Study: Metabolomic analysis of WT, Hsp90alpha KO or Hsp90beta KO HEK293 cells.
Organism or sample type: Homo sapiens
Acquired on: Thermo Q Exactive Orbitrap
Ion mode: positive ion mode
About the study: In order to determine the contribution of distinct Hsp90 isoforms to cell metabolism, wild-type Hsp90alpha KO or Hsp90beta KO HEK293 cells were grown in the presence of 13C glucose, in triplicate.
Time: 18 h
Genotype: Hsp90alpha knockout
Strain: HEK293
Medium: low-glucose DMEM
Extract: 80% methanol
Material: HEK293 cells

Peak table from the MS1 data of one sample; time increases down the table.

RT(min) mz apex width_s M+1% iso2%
9.52 307.110 1.9e5 7 - -
9.52 668.264 1.3e5 5 - -
9.52 114.055 1.0e5 12 - -
9.52 253.061 6.8e4 10 - -
9.52 172.152 6.4e4 7 - -
9.52 416.128 5.7e4 7 - -
9.52 380.148 5.5e4 9 - -
9.52 172.169 5.5e4 6 - -
9.52 128.143 5.1e4 59 - -
9.54 515.212 3.4e5 8 22 -
9.54 258.124 1.6e5 8 - -
9.54 271.071 1.5e5 11 - -
9.54 177.075 1.2e5 7 - -
9.54 646.281 8.6e4 6 - -
9.54 438.179 8.5e4 7 - -
9.54 675.819 7.5e4 8 - -
9.54 155.056 6.6e4 6 - -
9.54 345.136 3.1e4 5 - -
9.56 673.300 2.7e5 7 27 -
9.56 715.163 2.3e5 6 - -
9.56 406.161 1.5e5 8 - -
9.56 804.369 1.1e5 5 - -
9.56 79.912 8.7e4 6 - -
9.56 795.894 7.2e4 6 - -
9.56 432.161 7.1e4 11 - -
9.56 485.752 6.7e4 6 - -
9.58 87.079 2.1e5 8 - -
9.58 80.028 1.5e5 11 - -
9.58 782.386 1.2e5 7 - -
9.58 563.232 9.6e4 12 - -
9.58 259.107 8.1e4 14 - -
9.60 132.109 2.1e5 23 - -
9.60 132.098 1.2e5 12 - -
9.60 417.200 1.2e5 12 - -
9.60 135.084 9.7e4 11 - -
9.60 93.736 5.4e4 8 - -
9.60 199.831 5.3e4 8 - -
9.60 115.050 4.2e4 18 - -
9.62 392.189 1.5e5 12 - -
9.62 104.061 9.7e4 5 - -
9.62 787.923 9.3e4 8 - -
9.62 373.322 3.8e4 11 - -
9.64 263.157 2.6e5 14 - -
9.64 852.957 2.0e5 7 56 -
9.64 863.947 1.8e5 11 79 -
9.64 929.983 1.1e5 7 - -
9.64 104.284 5.2e4 10 - -
9.66 406.171 1.7e5 7 - -
9.66 733.379 1.2e5 6 - -
9.66 918.992 1.2e5 6 - -
9.66 406.189 1.2e5 10 - -
9.66 80.774 1.1e5 11 - -
9.68 918.491 2.5e5 10 - -
9.68 249.156 2.1e5 14 - -
9.68 798.413 1.7e5 10 - -
9.68 80.776 1.5e5 4 - -
9.68 397.822 3.6e4 11 - -
9.70 132.093 3.9e5 10 - -
9.70 79.178 3.7e5 13 - -
9.70 715.175 2.7e5 10 - -
9.70 522.274 1.9e5 7 - -
9.70 131.084 1.8e5 13 - -
9.70 190.130 1.8e5 7 - -
9.70 473.193 1.3e5 6 - -
9.70 743.870 1.3e5 10 - -
9.70 940.473 6.9e4 12 - -
9.70 551.220 6.5e4 7 - -
9.70 364.117 5.6e4 19 - -
9.72 388.492 1.3e5 5 - -
9.72 136.089 1.2e5 202 - -
9.72 140.002 1.2e5 8 - -
9.74 343.164 4.0e5 20 - -
9.74 79.029 1.7e5 38 - -
9.74 574.455 1.3e5 6 - -
9.74 612.801 1.2e5 7 - -
9.74 73.515 6.9e4 7 - -
9.74 303.543 6.9e4 7 - -
9.74 172.661 6.1e4 11 - -
9.74 386.168 5.5e4 8 - -
9.74 104.107 4.5e4 17 - -
9.76 72.055 2.4e5 21 - -
9.76 143.081 1.6e5 14 - -
9.76 128.070 1.5e5 139 - -
9.78 155.062 1.8e5 26 - -
9.78 120.058 1.7e5 14 - -
9.78 212.185 1.5e5 9 - -
9.78 438.179 1.2e5 8 - -
9.78 100.483 6.4e4 11 - -
9.80 170.032 3.6e5 14 - -
9.80 87.079 3.0e5 13 - -
9.80 309.128 2.1e5 8 - -
9.80 367.065 1.6e5 8 - -
9.80 462.179 1.4e5 6 - -
9.80 295.098 1.3e5 8 - -
9.80 274.071 6.5e4 11 - -
9.80 93.045 4.1e4 14 - -
9.82 121.062 2.9e5 14 - -
9.82 113.215 2.8e5 8 - -
9.82 350.153 2.4e5 12 - -
9.82 284.135 1.8e5 13 - -
9.82 168.077 1.3e5 20 - -
9.82 331.110 1.2e5 6 - -
9.82 109.621 1.2e5 8 - -
9.82 137.071 9.6e4 23 - -
9.82 112.050 6.5e4 9 - -
9.82 97.780 6.3e4 8 - -
9.82 188.173 6.1e4 8 - -
9.82 305.172 5.6e4 18 - -
9.82 283.101 4.3e4 10 - -
9.82 83.209 4.1e4 7 - -
9.84 230.045 2.4e5 7 - -
9.84 126.055 2.2e5 118 - -
9.84 380.151 2.1e5 8 - -
9.84 174.063 2.1e5 8 - -
9.84 103.633 2.1e5 9 - -
9.84 194.032 1.5e5 4 - -
9.84 140.739 1.4e5 7 - -
9.84 133.105 1.2e5 28 - -
9.84 116.143 1.1e5 27 - -
9.84 162.210 9.5e4 8 - -
9.84 187.265 5.3e4 8 - -
9.84 106.935 3.5e4 11 - -
9.86 262.128 2.6e5 10 - -
9.86 318.097 2.1e5 11 - -
9.86 124.189 2.0e5 11 - -
9.86 75.063 1.4e5 7 - -
9.86 204.098 1.3e5 8 - -
9.86 333.127 1.3e5 6 - -
9.86 226.079 1.2e5 8 - -
9.86 91.052 1.1e5 6 - -
9.86 214.067 1.1e5 8 - -
9.86 109.084 1.0e5 190 - -
9.86 305.069 8.9e4 7 - -
9.86 103.261 6.9e4 5 - -
9.86 262.842 6.9e4 5 - -
9.86 174.877 5.5e4 6 - -
9.86 79.228 5.0e4 8 - -
9.88 156.082 4.0e5 14 - -
9.88 234.077 1.8e5 12 - -
9.88 144.982 1.3e5 12 - -
9.88 372.135 1.0e5 10 - -
9.88 171.095 9.6e4 19 - -
9.88 259.060 9.6e4 15 - -
9.88 139.050 9.3e4 10 - -
9.88 400.108 8.6e4 7 - -
9.88 113.071 7.8e4 7 - -
9.88 98.123 7.7e4 12 - -
9.88 95.218 4.2e4 5 - -
9.88 98.060 3.5e4 8 - -
9.88 88.630 3.3e4 6 - -
9.90 366.116 3.7e5 10 - -
9.90 267.032 2.6e5 10 - -
9.90 334.126 1.4e5 11 - -
9.90 156.066 1.2e5 11 - -
9.90 82.052 1.2e5 17 - -
9.90 440.142 1.2e5 8 - -
9.90 251.054 1.0e5 7 - -
9.90 97.076 7.4e4 18 - -
9.90 119.090 7.2e4 17 - -
9.90 262.066 6.9e4 5 - -
9.92 311.146 1.7e5 12 - -
9.92 240.084 1.4e5 12 - -
9.92 377.203 1.3e5 11 - -
9.92 272.017 1.2e5 17 - -
9.92 136.076 1.0e5 19 - -
9.92 263.010 9.2e4 5 - -
9.92 253.077 8.2e4 12 - -
9.92 92.059 7.9e4 17 - -
9.92 128.082 6.7e4 11 - -
9.92 298.020 6.7e4 6 - -
9.92 193.082 6.2e4 5 - -
9.92 128.143 5.3e4 13 - -
9.94 196.064 2.3e5 12 - -
9.94 153.991 1.7e5 8 - -
9.94 138.066 1.6e5 16 - -
9.94 173.021 1.5e5 12 - -
9.94 140.002 1.0e5 18 - -
9.94 189.123 1.0e5 12 - -
9.94 416.036 9.4e4 6 - -
9.94 214.091 9.4e4 18 - -
9.94 107.070 9.3e4 21 - -
9.94 366.070 7.8e4 6 - -
9.94 138.091 7.5e4 10 - -
9.94 182.032 7.3e4 6 - -
9.94 170.096 6.6e4 16 - -
9.94 152.071 6.5e4 13 - -
9.94 140.010 6.3e4 5 - -
9.94 164.091 6.2e4 6 - -
9.94 347.101 5.6e4 13 - -
9.94 515.089 4.8e4 7 - -
9.94 503.073 3.4e4 5 - -
9.96 163.071 1.7e5 12 - -
9.96 132.044 1.1e5 6 - -
9.96 382.008 1.0e5 7 - -
9.96 356.108 9.8e4 11 - -
9.96 246.181 9.1e4 10 - -
9.96 335.094 8.3e4 10 - -
9.96 366.013 8.2e4 5 - -
9.96 90.058 7.3e4 12 - -
9.96 250.067 7.2e4 11 - -
